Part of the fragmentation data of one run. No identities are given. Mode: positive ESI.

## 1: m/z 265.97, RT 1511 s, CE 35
strong (>30%): 249.05

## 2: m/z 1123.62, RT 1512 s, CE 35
strong (>30%): 1065.60 1066.64
medium (5-30%): 994.56 1067.76 1105.61 1106.66 1107.69
weak (<5%): 995.61 1037.63 1095.55

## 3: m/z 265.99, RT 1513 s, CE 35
strong (>30%): 249.09

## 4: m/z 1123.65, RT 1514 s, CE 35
strong (>30%): 1065.61 1066.66
medium (5-30%): 994.55 1067.72 1105.63 1106.64 1107.65
weak (<5%): 995.64 1095.64

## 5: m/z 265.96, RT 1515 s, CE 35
strong (>30%): 249.12

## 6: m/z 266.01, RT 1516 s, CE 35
strong (>30%): 249.05

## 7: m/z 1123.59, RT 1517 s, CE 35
strong (>30%): 1065.57 1066.61
medium (5-30%): 994.52 995.62 1067.60 1105.68 1106.66
weak (<5%): 1037.61 1038.57 1095.63 1107.66

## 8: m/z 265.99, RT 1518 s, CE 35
strong (>30%): 249.06

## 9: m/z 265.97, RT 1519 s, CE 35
strong (>30%): 249.03

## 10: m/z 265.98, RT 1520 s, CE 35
strong (>30%): 249.00

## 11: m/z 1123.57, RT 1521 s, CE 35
strong (>30%): 1065.61 1066.62
medium (5-30%): 994.56 1067.61 1105.63 1106.68
weak (<5%): 995.60 1037.62 1095.79 1107.58

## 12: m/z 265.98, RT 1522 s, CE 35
strong (>30%): 249.21
medium (5-30%): 248.59

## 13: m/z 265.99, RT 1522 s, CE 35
strong (>30%): 249.04

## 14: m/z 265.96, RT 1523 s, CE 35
strong (>30%): 249.21
medium (5-30%): 248.59

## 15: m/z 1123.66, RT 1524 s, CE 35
strong (>30%): 1065.58 1066.64
medium (5-30%): 994.55 995.65 1067.65 1105.63 1106.64 1107.62
weak (<5%): 1037.64 1038.58

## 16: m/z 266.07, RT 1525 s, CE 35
strong (>30%): 249.07

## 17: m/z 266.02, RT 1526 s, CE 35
strong (>30%): 249.07

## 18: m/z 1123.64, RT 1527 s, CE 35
strong (>30%): 1065.67 1066.65
medium (5-30%): 994.57 995.63 1067.68 1105.62 1106.68
weak (<5%): 1037.68 1095.67 1107.77

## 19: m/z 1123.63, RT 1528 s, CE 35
strong (>30%): 1065.56 1066.64
medium (5-30%): 994.56 1067.63 1105.63 1106.65
weak (<5%): 995.59 1095.52 1107.76

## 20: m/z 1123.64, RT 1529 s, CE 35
strong (>30%): 1065.61 1066.60
medium (5-30%): 994.62 1067.64 1105.63 1106.70
weak (<5%): 995.68 1037.77 1095.62 1107.78

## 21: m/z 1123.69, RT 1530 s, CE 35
strong (>30%): 1065.67 1066.65
medium (5-30%): 994.60 1067.73 1105.68 1106.73 1107.80
weak (<5%): 863.37 995.64 1037.71

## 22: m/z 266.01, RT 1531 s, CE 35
strong (>30%): 249.08

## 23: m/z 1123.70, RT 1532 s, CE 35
strong (>30%): 1065.60 1066.64
medium (5-30%): 994.61 1067.62 1105.63 1106.66 1107.59
weak (<5%): 863.52 995.69 1095.59

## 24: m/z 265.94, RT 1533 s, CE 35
strong (>30%): 249.06
weak (<5%): 229.97

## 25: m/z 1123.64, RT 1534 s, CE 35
strong (>30%): 1065.60 1066.62
medium (5-30%): 994.55 1067.73 1105.61 1106.63
weak (<5%): 995.54 1037.65 1095.61 1107.65

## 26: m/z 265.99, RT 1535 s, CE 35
strong (>30%): 249.05

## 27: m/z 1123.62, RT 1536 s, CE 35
strong (>30%): 1065.62 1066.66
medium (5-30%): 994.63 1067.67 1105.68 1106.64
weak (<5%): 995.57 1037.60 1095.66 1107.77

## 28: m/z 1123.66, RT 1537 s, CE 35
strong (>30%): 1065.70 1066.63
medium (5-30%): 994.62 1067.65 1105.67 1106.70 1107.69
weak (<5%): 995.55 1037.65 1095.64

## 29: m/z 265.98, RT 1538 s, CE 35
strong (>30%): 249.01

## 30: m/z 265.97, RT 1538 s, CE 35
strong (>30%): 249.01

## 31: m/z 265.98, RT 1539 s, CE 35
strong (>30%): 249.05

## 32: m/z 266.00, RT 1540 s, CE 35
strong (>30%): 249.00

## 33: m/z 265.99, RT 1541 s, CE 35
strong (>30%): 249.05

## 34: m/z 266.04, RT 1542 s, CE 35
strong (>30%): 249.02

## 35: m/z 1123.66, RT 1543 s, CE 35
strong (>30%): 1065.63 1066.66
medium (5-30%): 994.59 1067.69 1105.66 1106.67 1107.68
weak (<5%): 995.57 1037.67 1095.66

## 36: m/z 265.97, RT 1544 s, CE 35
strong (>30%): 249.08

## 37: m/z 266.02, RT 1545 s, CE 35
strong (>30%): 249.02

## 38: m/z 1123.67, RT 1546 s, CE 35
strong (>30%): 1065.65 1066.61
medium (5-30%): 994.59 1067.63 1105.64 1106.68 1107.63
weak (<5%): 995.55 1037.67 1038.65 1095.70

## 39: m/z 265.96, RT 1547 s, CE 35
strong (>30%): 249.21
medium (5-30%): 248.61

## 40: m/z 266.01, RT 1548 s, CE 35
strong (>30%): 249.08

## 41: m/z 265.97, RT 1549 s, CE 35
strong (>30%): 249.07

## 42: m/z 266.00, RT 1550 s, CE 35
strong (>30%): 249.00

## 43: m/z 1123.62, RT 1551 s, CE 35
strong (>30%): 1065.67 1066.59
medium (5-30%): 994.70 1067.60 1105.69 1106.69
weak (<5%): 995.60 1037.67 1095.66 1107.65

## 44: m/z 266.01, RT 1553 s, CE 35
strong (>30%): 248.99

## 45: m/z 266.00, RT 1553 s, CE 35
strong (>30%): 249.09

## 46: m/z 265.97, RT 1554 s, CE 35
strong (>30%): 249.12

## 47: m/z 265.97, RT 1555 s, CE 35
strong (>30%): 249.03

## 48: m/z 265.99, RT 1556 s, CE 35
strong (>30%): 249.01

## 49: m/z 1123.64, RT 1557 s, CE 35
strong (>30%): 1065.59 1066.62
medium (5-30%): 994.61 995.68 1067.60 1105.62 1106.67 1107.73

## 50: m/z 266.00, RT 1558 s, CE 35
strong (>30%): 249.02

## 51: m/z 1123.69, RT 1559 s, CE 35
strong (>30%): 1065.65 1066.64
medium (5-30%): 994.61 1067.69 1105.64 1106.71 1107.72
weak (<5%): 995.56 1037.65 1095.53

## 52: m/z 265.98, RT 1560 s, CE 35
strong (>30%): 249.03

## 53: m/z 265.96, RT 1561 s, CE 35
strong (>30%): 249.00

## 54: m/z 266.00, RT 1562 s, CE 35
strong (>30%): 249.07

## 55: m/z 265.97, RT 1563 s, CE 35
strong (>30%): 249.03

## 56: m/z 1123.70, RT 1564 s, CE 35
strong (>30%): 1065.57 1066.59
medium (5-30%): 994.58 1067.72 1105.61 1106.65 1107.74
weak (<5%): 995.57 1095.71

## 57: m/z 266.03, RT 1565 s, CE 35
strong (>30%): 249.07

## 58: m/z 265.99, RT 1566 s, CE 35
strong (>30%): 249.01

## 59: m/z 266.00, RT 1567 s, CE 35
strong (>30%): 249.06

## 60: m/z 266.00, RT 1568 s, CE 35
strong (>30%): 249.03

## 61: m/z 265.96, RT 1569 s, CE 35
strong (>30%): 249.05

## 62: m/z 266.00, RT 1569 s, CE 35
strong (>30%): 249.08

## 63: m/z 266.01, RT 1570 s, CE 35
strong (>30%): 249.04

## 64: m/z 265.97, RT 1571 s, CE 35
strong (>30%): 249.04

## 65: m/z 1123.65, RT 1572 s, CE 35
strong (>30%): 1065.58 1066.62
medium (5-30%): 994.51 995.60 1067.74 1105.61 1106.68 1107.61

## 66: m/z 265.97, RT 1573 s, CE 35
strong (>30%): 249.05
weak (<5%): 230.89

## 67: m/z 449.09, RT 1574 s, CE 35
strong (>30%): 287.14
medium (5-30%): 288.08

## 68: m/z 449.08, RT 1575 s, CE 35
strong (>30%): 287.08
medium (5-30%): 288.20

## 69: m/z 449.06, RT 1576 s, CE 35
strong (>30%): 287.04
medium (5-30%): 288.04

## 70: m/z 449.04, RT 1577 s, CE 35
strong (>30%): 287.10
medium (5-30%): 288.10

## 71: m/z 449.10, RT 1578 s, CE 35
strong (>30%): 287.12
medium (5-30%): 288.08

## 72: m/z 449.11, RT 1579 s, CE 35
strong (>30%): 287.09
medium (5-30%): 288.09

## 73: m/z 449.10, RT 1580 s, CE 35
strong (>30%): 287.08
medium (5-30%): 288.09

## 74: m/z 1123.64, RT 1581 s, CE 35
strong (>30%): 1065.60 1066.65
medium (5-30%): 994.53 1067.73 1105.66 1106.70
weak (<5%): 995.58 1037.56 1095.66 1107.81

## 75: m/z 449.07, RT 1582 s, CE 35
strong (>30%): 287.09
medium (5-30%): 288.07

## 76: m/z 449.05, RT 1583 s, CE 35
strong (>30%): 287.09
medium (5-30%): 288.07

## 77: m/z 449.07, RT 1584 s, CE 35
strong (>30%): 287.08
medium (5-30%): 288.08

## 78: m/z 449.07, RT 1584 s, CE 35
strong (>30%): 287.06
medium (5-30%): 288.08

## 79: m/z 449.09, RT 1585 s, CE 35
strong (>30%): 287.07
medium (5-30%): 288.09

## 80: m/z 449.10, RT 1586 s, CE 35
strong (>30%): 287.12
medium (5-30%): 288.05

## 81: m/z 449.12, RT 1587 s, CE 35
strong (>30%): 287.17
medium (5-30%): 288.12

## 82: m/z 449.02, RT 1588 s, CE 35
strong (>30%): 287.11
medium (5-30%): 288.12

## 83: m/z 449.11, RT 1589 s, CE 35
strong (>30%): 287.11
medium (5-30%): 288.09

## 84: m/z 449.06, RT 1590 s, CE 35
strong (>30%): 287.12
medium (5-30%): 288.07

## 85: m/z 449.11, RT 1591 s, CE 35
strong (>30%): 287.14
medium (5-30%): 288.08

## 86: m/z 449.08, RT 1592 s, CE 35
strong (>30%): 287.13
medium (5-30%): 288.09

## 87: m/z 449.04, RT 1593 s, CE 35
strong (>30%): 287.11
medium (5-30%): 288.06

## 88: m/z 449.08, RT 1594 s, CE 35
strong (>30%): 287.12
medium (5-30%): 288.11

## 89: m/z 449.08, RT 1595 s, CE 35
strong (>30%): 287.10
medium (5-30%): 288.08

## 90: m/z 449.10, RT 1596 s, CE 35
strong (>30%): 287.09
medium (5-30%): 288.10

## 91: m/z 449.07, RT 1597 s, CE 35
strong (>30%): 287.08
medium (5-30%): 288.08

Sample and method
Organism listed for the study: Lotus japonicus
Mass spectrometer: LTQ-FT (Thermo Fisher Scientific)
Run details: organism: Lotus japonicus; tissue: stem; ecotype: B-129
Data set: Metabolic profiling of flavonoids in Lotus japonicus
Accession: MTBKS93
